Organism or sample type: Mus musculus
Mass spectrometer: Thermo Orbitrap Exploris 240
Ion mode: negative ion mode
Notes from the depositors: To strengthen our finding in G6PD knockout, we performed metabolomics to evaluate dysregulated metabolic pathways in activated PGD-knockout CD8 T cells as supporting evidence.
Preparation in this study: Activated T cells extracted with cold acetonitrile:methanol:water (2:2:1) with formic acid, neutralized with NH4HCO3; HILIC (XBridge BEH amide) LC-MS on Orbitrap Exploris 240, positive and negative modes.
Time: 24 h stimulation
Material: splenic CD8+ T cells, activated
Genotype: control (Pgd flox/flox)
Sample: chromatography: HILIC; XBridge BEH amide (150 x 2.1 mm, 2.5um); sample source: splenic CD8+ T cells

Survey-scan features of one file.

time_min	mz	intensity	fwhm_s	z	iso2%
3.56	222.765	8.6e4	19	-	-
3.56	254.882	7.6e4	20	-	-
3.56	252.884	7.1e4	19	3	-
3.56	224.763	6.7e4	20	-	-
3.56	182.825	5.3e4	16	-	-
3.56	255.225	4.7e4	20	-	-
3.56	303.681	3.9e4	11	-	-
3.56	220.767	3.8e4	22	-	-
3.58	227.202	7.0e5	24	-	-
3.58	142.917	4.5e5	16	-	-
3.58	342.246	1.9e5	31	-	-
3.58	169.850	1.0e5	18	-	-
3.58	178.844	1.0e5	21	-	-
3.58	180.842	9.7e4	19	-	-
3.58	167.851	6.3e4	18	-	-
3.58	160.843	5.9e4	16	-	-
3.60	176.021	1.5e5	21	2	-
3.62	87.009	6.2e5	15	-	-
3.62	121.030	4.5e5	18	-	-
3.62	125.900	2.6e5	6	-	-
3.62	103.999	3.9e4	48	-	-
3.64	89.024	5.9e5	15	-	-
3.64	147.012	7.2e4	20	-	-
3.64	375.030	4.8e4	33	1	-
3.66	387.037	2.9e5	24	1	103
3.66	136.892	2.5e5	31	-	-
3.66	99.009	1.1e5	19	-	-
3.66	411.007	7.1e4	33	-	-
3.70	174.059	7.2e4	13	-	-
3.72	353.062	3.8e4	9	-	-
3.75	115.040	2.4e5	12	1	-
3.75	462.114	6.0e4	31	1	35
3.77	434.083	5.9e4	34	1	33
3.77	447.134	3.5e4	33	1	-
3.79	134.866	2.6e5	15	-	-
3.81	169.834	3.8e5	15	-	-
3.83	227.202	7.3e5	8	1	-
3.83	121.030	4.2e5	7	-	-
3.83	208.935	1.6e5	37	-	-
3.83	194.906	7.4e4	36	-	-
3.83	312.909	6.5e4	39	1	41
3.83	210.932	6.2e4	36	-	-
3.86	329.153	3.8e4	15	1	30
3.88	293.176	3.1e5	17	1	-
3.88	213.186	1.7e5	26	1	-
3.88	116.004	9.9e4	6	-	-
3.88	172.991	8.3e4	11	-	-
3.88	128.999	6.2e4	10	-	-
3.88	165.021	5.8e4	39	-	-
3.88	278.073	4.5e4	6	-	-
3.88	130.996	3.5e4	12	-	-
3.90	199.170	7.5e5	15	1	-
3.90	157.124	4.8e5	6	-	-
3.90	118.005	2.1e5	56	-	-
3.90	92.928	2.1e5	42	-	-
3.90	146.025	7.1e4	13	-	-
3.90	118.001	5.6e4	6	-	-
3.90	280.070	5.4e4	6	-	-
3.92	158.061	3.4e5	31	1	-
3.92	125.900	3.3e5	18	-	-
3.92	185.155	2.5e5	11	-	-
3.92	119.976	6.0e4	13	-	-
3.92	212.835	4.2e4	22	-	-
3.94	530.091	7.4e5	5	1	-
3.94	112.986	5.1e5	92	-	-
3.94	188.075	3.5e5	6	-	-
3.94	352.040	3.2e5	7	2	-
3.94	269.212	2.1e5	7	1	-
3.94	297.244	1.9e5	8	1	-
3.94	244.138	1.8e5	7	1	-
3.94	179.035	1.6e5	7	-	-
3.94	242.547	1.1e5	5	2	-
3.94	130.931	1.1e5	16	-	-
3.94	200.050	6.3e4	5	-	-
3.94	214.833	5.0e4	18	-	-
3.94	295.228	4.8e4	7	-	-
3.94	166.016	4.8e4	49	-	-
3.94	132.929	4.3e4	15	-	-
3.94	153.982	4.2e4	15	-	-
3.96	271.228	7.3e5	4	1	-
3.96	202.091	7.0e5	5	1	-
3.96	123.902	6.9e5	40	-	-
3.96	255.114	5.2e5	4	1	-
3.96	221.118	4.0e5	3	-	-
3.96	114.936	3.3e5	30	-	-
3.96	165.056	3.2e5	5	-	-
3.96	225.008	2.9e5	5	-	-
3.96	299.259	2.7e5	5	-	-
3.96	277.007	2.6e5	5	-	-
3.96	365.116	2.4e5	4	-	-
3.96	236.075	2.3e5	5	-	-
3.96	213.150	2.2e5	4	-	-
3.96	641.211	2.2e5	4	1	-
3.96	185.082	2.2e5	4	-	-
3.96	335.223	2.1e5	5	1	-
3.96	209.155	2.1e5	4	-	-
3.96	279.004	2.1e5	5	-	-
3.96	227.691	1.7e5	5	-	-
3.96	311.223	1.6e5	4	-	-
3.96	278.995	1.5e5	5	-	-
